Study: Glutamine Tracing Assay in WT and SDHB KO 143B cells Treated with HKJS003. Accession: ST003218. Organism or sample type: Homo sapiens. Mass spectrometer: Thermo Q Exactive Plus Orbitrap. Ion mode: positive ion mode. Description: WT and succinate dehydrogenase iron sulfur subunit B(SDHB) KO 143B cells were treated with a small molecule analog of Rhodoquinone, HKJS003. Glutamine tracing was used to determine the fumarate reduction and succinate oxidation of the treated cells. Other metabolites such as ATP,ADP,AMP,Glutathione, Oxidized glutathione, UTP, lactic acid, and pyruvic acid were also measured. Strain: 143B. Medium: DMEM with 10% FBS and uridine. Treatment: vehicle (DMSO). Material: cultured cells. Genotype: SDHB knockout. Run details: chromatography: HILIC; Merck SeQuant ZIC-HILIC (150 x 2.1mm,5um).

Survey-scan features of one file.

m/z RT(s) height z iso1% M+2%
130.164 432 5.3e4 - - -
291.146 432 4.3e4 - - -
614.484 432 3.9e4 - - -
610.185 432 3.7e4 - - -
138.055 432 3.5e4 - - -
336.311 432 3.1e4 - - -
161.096 432 3.1e4 - - -
179.106 434 1.5e5 - - -
256.119 434 7.7e4 - - -
256.157 434 7.0e4 - - -
244.129 434 6.8e4 - - -
96.922 434 6.4e4 - - -
120.091 434 5.5e4 - - -
277.117 434 4.3e4 - - -
536.374 434 3.7e4 - - -
377.229 434 3.3e4 - - -
210.113 434 3.0e4 - - -
177.099 434 3.0e4 - - -
89.073 434 2.8e4 - - -
406.986 434 2.6e4 - - -
80.948 435 2.6e5 - - -
70.066 435 2.0e5 - - -
162.107 435 1.6e5 - - -
174.089 435 7.2e4 - - -
87.045 435 5.8e4 - - -
810.133 435 4.7e4 - - -
170.118 435 3.9e4 - - -
349.994 435 3.6e4 - - -
167.093 435 3.5e4 - - -
116.127 435 3.4e4 - - -
137.065 435 3.0e4 - - -
294.033 435 2.8e4 - - -
83.061 437 4.4e5 - - -
197.090 437 3.7e5 - - -
213.123 437 1.0e5 - - -
242.103 437 1.0e5 - - -
292.036 437 8.6e4 - - -
225.991 437 8.3e4 - - -
118.091 437 6.5e4 - - -
219.072 437 6.4e4 - - -
